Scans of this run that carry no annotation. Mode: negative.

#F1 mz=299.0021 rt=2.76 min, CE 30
99.9242 : 52
115.9192 : 48
181.0107 : 23
183.9120 : 32
187.9407 : 100
209.0061 : 29
225.0010 : 42
231.9312 : 37
252.9959 : 70
271.0074 : 44

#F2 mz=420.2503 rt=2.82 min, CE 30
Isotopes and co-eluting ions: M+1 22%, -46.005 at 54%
102.9472 : 11
103.9186 : 6
146.9371 : 22
190.9275 : 6
212.8777 : 3
218.8665 : 3
280.8692 : 4
352.8516 : 4
374.2441 : 100
375.2460 : 15

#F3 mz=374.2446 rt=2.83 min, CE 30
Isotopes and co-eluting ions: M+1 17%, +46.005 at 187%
103.9187 : 12
215.0607 : 10
307.9225 : 9
374.2435 : 100

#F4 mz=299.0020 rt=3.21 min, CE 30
99.9242 : 33
115.9193 : 43
144.9219 : 29
183.9119 : 44
187.9414 : 100
209.0059 : 59
225.0009 : 67
231.9309 : 39
252.9964 : 94
271.0065 : 67

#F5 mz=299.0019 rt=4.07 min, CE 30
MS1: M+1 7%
99.9239 : 28
136.9084 : 29
181.0105 : 37
183.9123 : 53
187.9408 : 73
209.0058 : 43
225.0008 : 55
231.9305 : 33
252.9960 : 100
271.0075 : 81

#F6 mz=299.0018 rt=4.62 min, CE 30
115.9194 : 23
136.9084 : 25
181.0110 : 42
183.9120 : 45
187.9414 : 45
194.8231 : 22
209.0059 : 40
225.0014 : 48
252.9959 : 100
271.0066 : 70

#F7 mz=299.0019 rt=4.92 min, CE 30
99.9244 : 23
115.9193 : 29
136.9084 : 19
181.0109 : 34
183.9120 : 49
187.9407 : 51
209.0062 : 47
225.0007 : 69
252.9957 : 100
271.0071 : 64

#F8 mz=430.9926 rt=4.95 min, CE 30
414.3466 : 79
430.9879 : 100

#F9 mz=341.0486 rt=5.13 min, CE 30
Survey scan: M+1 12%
102.9472 : 25
146.9373 : 44
207.0627 : 22
210.9495 : 19
223.0582 : 43
251.0532 : 65
267.0486 : 49
268.8496 : 19
295.0426 : 80
313.0532 : 100

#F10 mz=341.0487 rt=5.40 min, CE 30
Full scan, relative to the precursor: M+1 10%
102.9473 : 25
146.9369 : 50
210.9492 : 24
223.0586 : 46
224.8600 : 28
251.0537 : 58
267.0480 : 61
268.8505 : 24
295.0425 : 92
313.0530 : 100

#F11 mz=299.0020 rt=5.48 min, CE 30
99.9242 : 21
115.9192 : 24
181.0105 : 40
183.9125 : 49
187.9403 : 54
209.0060 : 53
225.0008 : 66
231.9307 : 22
252.9962 : 100
271.0063 : 71

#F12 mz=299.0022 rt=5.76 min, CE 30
115.9192 : 18
181.0108 : 29
181.8963 : 17
183.9126 : 36
187.9398 : 41
209.0060 : 39
225.0006 : 49
231.9309 : 19
252.9960 : 100
271.0061 : 68

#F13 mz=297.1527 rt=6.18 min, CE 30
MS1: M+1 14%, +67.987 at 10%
94.9937 : 10
144.9901 : 10
150.9262 : 6
182.9536 : 18
183.0109 : 15
183.1381 : 9
196.9337 : 5
206.9171 : 6
228.9595 : 6
297.1523 : 100

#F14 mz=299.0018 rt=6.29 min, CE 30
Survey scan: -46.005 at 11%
99.9239 : 20
181.0105 : 36
181.8969 : 21
183.9120 : 45
187.9409 : 61
209.0061 : 50
225.0007 : 45
231.9312 : 22
252.9969 : 100
271.0063 : 69

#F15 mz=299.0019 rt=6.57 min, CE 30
99.9241 : 27
115.9192 : 23
181.0107 : 34
181.8968 : 23
183.9122 : 51
187.9410 : 42
209.0062 : 53
225.0002 : 63
252.9960 : 100
271.0067 : 76

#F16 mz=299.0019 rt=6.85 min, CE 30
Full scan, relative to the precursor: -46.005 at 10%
181.0106 : 26
181.8960 : 22
183.9122 : 56
187.9407 : 44
197.0063 : 20
209.0057 : 35
225.0005 : 56
252.9578 : 19
252.9964 : 100
271.0067 : 81

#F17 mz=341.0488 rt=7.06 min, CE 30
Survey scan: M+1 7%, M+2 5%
102.9472 : 18
146.9374 : 27
207.0632 : 20
210.9486 : 16
223.0576 : 33
239.0534 : 22
251.0534 : 51
267.0488 : 57
295.0430 : 92
313.0536 : 100

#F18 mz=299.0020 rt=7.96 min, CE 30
115.9191 : 25
181.0105 : 32
181.8959 : 20
183.9124 : 44
187.9407 : 65
209.0055 : 61
225.0011 : 66
231.9314 : 20
252.9964 : 100
271.0066 : 80

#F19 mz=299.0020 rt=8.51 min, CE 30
99.9241 : 18
115.9191 : 19
181.0107 : 33
183.9117 : 45
187.9409 : 42
209.0059 : 52
225.0004 : 61
231.9310 : 18
252.9961 : 100
271.0064 : 71

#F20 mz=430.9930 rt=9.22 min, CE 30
418.3357 : 100

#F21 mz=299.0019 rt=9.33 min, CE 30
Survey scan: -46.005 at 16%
99.9240 : 22
181.0108 : 22
181.8964 : 16
183.9122 : 50
187.9406 : 40
197.0054 : 18
209.0065 : 43
225.0006 : 51
252.9965 : 100
271.0064 : 57

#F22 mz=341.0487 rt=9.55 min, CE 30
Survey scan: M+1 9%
146.9371 : 19
204.9928 : 14
207.0627 : 15
210.9491 : 21
223.0584 : 44
239.0533 : 17
251.0537 : 49
267.0475 : 59
295.0429 : 83
313.0538 : 100

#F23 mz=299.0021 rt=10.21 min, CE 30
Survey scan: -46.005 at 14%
115.9194 : 17
136.9082 : 22
181.0106 : 35
181.8966 : 21
183.9124 : 38
187.9409 : 32
209.0063 : 63
225.0002 : 71
252.9961 : 100
271.0072 : 65

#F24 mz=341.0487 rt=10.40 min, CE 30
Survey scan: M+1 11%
204.9931 : 15
207.0629 : 14
210.9485 : 16
223.0581 : 33
225.0007 : 13
239.0539 : 15
251.0533 : 55
267.0481 : 51
295.0427 : 80
313.0533 : 100

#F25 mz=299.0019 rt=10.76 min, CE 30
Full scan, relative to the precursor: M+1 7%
99.9240 : 21
115.9193 : 21
136.9087 : 16
181.0105 : 31
183.9123 : 37
187.9406 : 42
209.0061 : 53
225.0006 : 64
252.9958 : 100
271.0068 : 96

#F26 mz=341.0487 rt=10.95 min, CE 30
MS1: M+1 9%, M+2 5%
146.9372 : 15
204.9930 : 15
207.0633 : 22
210.9488 : 17
223.0578 : 45
239.0540 : 17
251.0530 : 68
267.0479 : 62
295.0426 : 100
313.0540 : 97

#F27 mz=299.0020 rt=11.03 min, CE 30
115.9192 : 20
136.9083 : 28
181.0104 : 36
181.8963 : 29
183.9126 : 61
187.9409 : 38
209.0056 : 61
225.0011 : 72
252.9960 : 100
271.0063 : 91

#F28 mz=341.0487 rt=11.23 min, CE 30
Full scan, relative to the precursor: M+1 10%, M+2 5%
146.9373 : 19
204.9928 : 17
207.0634 : 17
210.9492 : 22
223.0577 : 49
239.0529 : 17
251.0534 : 63
267.0494 : 52
295.0428 : 100
313.0535 : 98

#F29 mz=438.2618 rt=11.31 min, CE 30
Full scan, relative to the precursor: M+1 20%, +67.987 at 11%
78.9577 : 47
103.9188 : 68
140.0095 : 41
146.9358 : 36
174.9550 : 44
183.9128 : 61
324.8629 : 51
392.2556 : 86
438.2605 : 100

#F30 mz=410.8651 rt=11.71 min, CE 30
615.3708 : 66
757.2180 : 53
1138.0294 : 65
1325.4006 : 70
1935.5352 : 75
2688.6499 : 95
2795.3787 : 81
4587.4424 : 91
5725.1094 : 100

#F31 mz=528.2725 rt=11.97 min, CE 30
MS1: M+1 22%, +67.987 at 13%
78.9578 : 9
102.9465 : 5
140.0105 : 17
174.9553 : 10
196.0371 : 10
242.0428 : 8
303.2327 : 100
304.2379 : 10
474.2429 : 5
528.2726 : 8

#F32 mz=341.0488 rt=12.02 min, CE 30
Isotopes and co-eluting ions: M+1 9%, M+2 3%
102.9472 : 16
146.9371 : 17
207.0630 : 17
210.9480 : 12
223.0580 : 34
239.0536 : 20
251.0535 : 51
267.0484 : 50
295.0429 : 90
313.0535 : 100

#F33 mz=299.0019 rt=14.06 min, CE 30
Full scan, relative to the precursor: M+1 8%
99.9240 : 22
165.0157 : 18
181.0108 : 33
181.8964 : 29
183.9121 : 52
187.9417 : 40
209.0057 : 46
225.0015 : 45
252.9960 : 100
271.0062 : 65

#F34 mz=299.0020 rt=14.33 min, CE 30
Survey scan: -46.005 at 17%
99.9241 : 15
115.9192 : 25
181.0107 : 34
183.9122 : 41
187.9418 : 34
209.0056 : 43
210.9490 : 15
225.0007 : 65
252.9961 : 100
271.0066 : 73

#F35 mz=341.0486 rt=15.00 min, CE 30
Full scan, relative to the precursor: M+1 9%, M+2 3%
102.9473 : 17
146.9375 : 24
207.0627 : 19
223.0579 : 36
224.8604 : 18
251.0535 : 63
267.0478 : 48
268.8505 : 15
295.0424 : 92
313.0536 : 100

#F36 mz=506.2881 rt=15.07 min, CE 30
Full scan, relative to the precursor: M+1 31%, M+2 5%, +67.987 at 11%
78.9575 : 4
103.9187 : 2
140.0100 : 7
146.9370 : 3
174.9554 : 3
196.0372 : 3
242.0431 : 4
281.2482 : 100
282.2509 : 13
506.2889 : 5

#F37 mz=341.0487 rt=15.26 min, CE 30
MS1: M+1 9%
146.9372 : 19
207.0636 : 20
210.9496 : 15
223.0579 : 45
239.0525 : 22
251.0527 : 57
267.0478 : 55
268.8506 : 15
295.0427 : 98
313.0534 : 100

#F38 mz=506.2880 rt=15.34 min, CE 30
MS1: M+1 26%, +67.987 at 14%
102.9476 : 5
146.9369 : 5
146.9599 : 6
196.0349 : 5
279.0706 : 5
281.2477 : 100
282.2520 : 12
399.9403 : 5
486.4324 : 5
506.2848 : 9

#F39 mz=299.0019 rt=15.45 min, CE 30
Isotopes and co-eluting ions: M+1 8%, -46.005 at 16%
99.9242 : 18
136.9084 : 29
181.0110 : 37
181.8965 : 23
183.9123 : 50
187.9410 : 38
209.0054 : 59
225.0008 : 72
252.9967 : 100
271.0066 : 71

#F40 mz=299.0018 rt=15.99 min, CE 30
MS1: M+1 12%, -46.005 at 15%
115.9189 : 16
136.9087 : 16
181.0102 : 24
181.8964 : 31
183.9118 : 37
187.9406 : 25
209.0052 : 50
225.0008 : 48
252.9958 : 100
271.0065 : 65

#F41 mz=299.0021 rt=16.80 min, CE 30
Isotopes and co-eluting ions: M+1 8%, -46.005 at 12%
115.9193 : 24
181.0109 : 29
181.8957 : 15
183.9118 : 41
187.9410 : 37
197.0053 : 15
209.0065 : 44
225.0010 : 48
252.9959 : 100
271.0065 : 58

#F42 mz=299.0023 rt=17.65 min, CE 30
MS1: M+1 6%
99.9241 : 18
115.9191 : 18
181.0106 : 27
181.8960 : 26
183.9119 : 50
187.9411 : 41
209.0058 : 61
225.0010 : 57
252.9965 : 100
271.0069 : 75

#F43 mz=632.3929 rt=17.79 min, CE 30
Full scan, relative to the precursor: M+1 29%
103.9189 : 10
137.9328 : 8
146.9372 : 26
171.1014 : 42
174.9542 : 11
190.9281 : 10
281.2481 : 100
282.2516 : 14
537.3810 : 8
605.1627 : 9

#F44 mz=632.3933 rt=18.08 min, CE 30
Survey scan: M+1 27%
102.9473 : 11
146.9374 : 21
171.1015 : 100
190.9282 : 13
204.9947 : 9
230.8098 : 9
281.2482 : 86
330.9119 : 8
475.3438 : 10
523.7636 : 9

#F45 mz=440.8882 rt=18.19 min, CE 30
603.9354 : 81
704.4709 : 98
716.7639 : 86
749.0969 : 92
1499.4061 : 100

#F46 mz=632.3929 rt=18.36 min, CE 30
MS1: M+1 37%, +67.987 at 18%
66.0197 : 5
88.0279 : 5
90.0643 : 5
146.9370 : 7
171.1015 : 100
174.9556 : 6
281.2477 : 49
282.2536 : 7
551.7440 : 6
632.3888 : 10

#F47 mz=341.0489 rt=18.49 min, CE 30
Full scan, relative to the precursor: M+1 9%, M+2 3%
146.9373 : 20
207.0628 : 19
210.9489 : 19
223.0577 : 36
239.0530 : 23
251.0535 : 64
267.0493 : 61
295.0427 : 98
296.0455 : 12
313.0537 : 100

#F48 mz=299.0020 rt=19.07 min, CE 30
136.9079 : 22
165.0159 : 16
181.0105 : 31
181.8962 : 30
183.9120 : 42
187.9403 : 45
209.0056 : 64
225.0004 : 60
252.9960 : 100
271.0063 : 65

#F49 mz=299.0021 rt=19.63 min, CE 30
115.9192 : 16
136.9081 : 18
181.0107 : 27
181.8974 : 19
183.9123 : 45
187.9409 : 33
209.0064 : 52
225.0011 : 67
252.9959 : 100
271.0066 : 89

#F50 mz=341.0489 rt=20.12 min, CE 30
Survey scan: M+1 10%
145.9403 : 15
207.0632 : 22
210.9491 : 18
223.0582 : 44
224.8601 : 17
239.0522 : 20
251.0533 : 58
267.0480 : 57
295.0425 : 81
313.0540 : 100

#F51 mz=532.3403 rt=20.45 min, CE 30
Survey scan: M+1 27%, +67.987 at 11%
140.0105 : 4
174.9554 : 13
235.9978 : 5
335.2950 : 100
335.3336 : 7
335.7522 : 4
336.2983 : 11
371.2560 : 4
378.7014 : 4
532.3370 : 10

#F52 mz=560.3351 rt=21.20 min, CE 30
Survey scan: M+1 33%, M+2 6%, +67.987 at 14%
78.9576 : 5
140.0106 : 11
196.0369 : 5
242.0436 : 5
335.2952 : 100
336.2988 : 17
560.3361 : 10

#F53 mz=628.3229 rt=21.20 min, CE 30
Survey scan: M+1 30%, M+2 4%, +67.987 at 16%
52.9033 : 5
63.0868 : 7
78.9571 : 6
146.9369 : 21
197.8939 : 8
204.1186 : 8
335.2957 : 100
336.2991 : 8
560.3322 : 25

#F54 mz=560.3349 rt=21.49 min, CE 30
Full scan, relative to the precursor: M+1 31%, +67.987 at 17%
78.9574 : 8
140.0099 : 11
196.0371 : 8
335.2952 : 100
336.2993 : 27
560.3354 : 12

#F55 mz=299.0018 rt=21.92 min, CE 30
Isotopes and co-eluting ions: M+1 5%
136.9083 : 28
181.0108 : 31
181.8961 : 24
183.9124 : 59
187.9406 : 31
194.8233 : 20
209.0060 : 62
225.0002 : 55
252.9962 : 100
271.0059 : 77

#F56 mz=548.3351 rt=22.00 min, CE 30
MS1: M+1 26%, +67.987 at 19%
54.9392 : 6
112.9839 : 7
140.0099 : 12
149.1432 : 6
174.9547 : 10
199.9389 : 7
323.2950 : 100
324.2988 : 16
505.6104 : 7
548.3381 : 14

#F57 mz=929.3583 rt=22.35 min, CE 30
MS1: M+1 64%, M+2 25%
78.9577 : 60
87.9500 : 25
146.9367 : 34
190.9272 : 28
264.3022 : 25
404.2952 : 26
647.9718 : 26
714.8041 : 27
901.3679 : 29
929.3544 : 100

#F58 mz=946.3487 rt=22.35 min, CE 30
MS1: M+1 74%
93.9163 : 84
157.1773 : 88
172.1116 : 85
905.1742 : 100

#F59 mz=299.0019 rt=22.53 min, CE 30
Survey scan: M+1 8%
99.9240 : 20
115.9192 : 21
181.0105 : 37
181.8969 : 31
183.9122 : 64
187.9408 : 51
209.0060 : 46
225.0009 : 63
252.9959 : 100
271.0071 : 91

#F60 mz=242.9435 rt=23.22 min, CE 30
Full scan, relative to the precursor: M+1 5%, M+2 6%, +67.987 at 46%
78.9574 : 6
115.9191 : 5
118.9647 : 4
146.9598 : 100
152.9031 : 14
158.9769 : 4
174.9549 : 96
189.0066 : 11
196.8931 : 4
196.9694 : 4

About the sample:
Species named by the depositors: Reticulitermes speratus
Instrument: Q Exactive
Run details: organism: Reticulitermes speratus; isolate: SMC_MT552; tissue: Soldier midgut content
Accession: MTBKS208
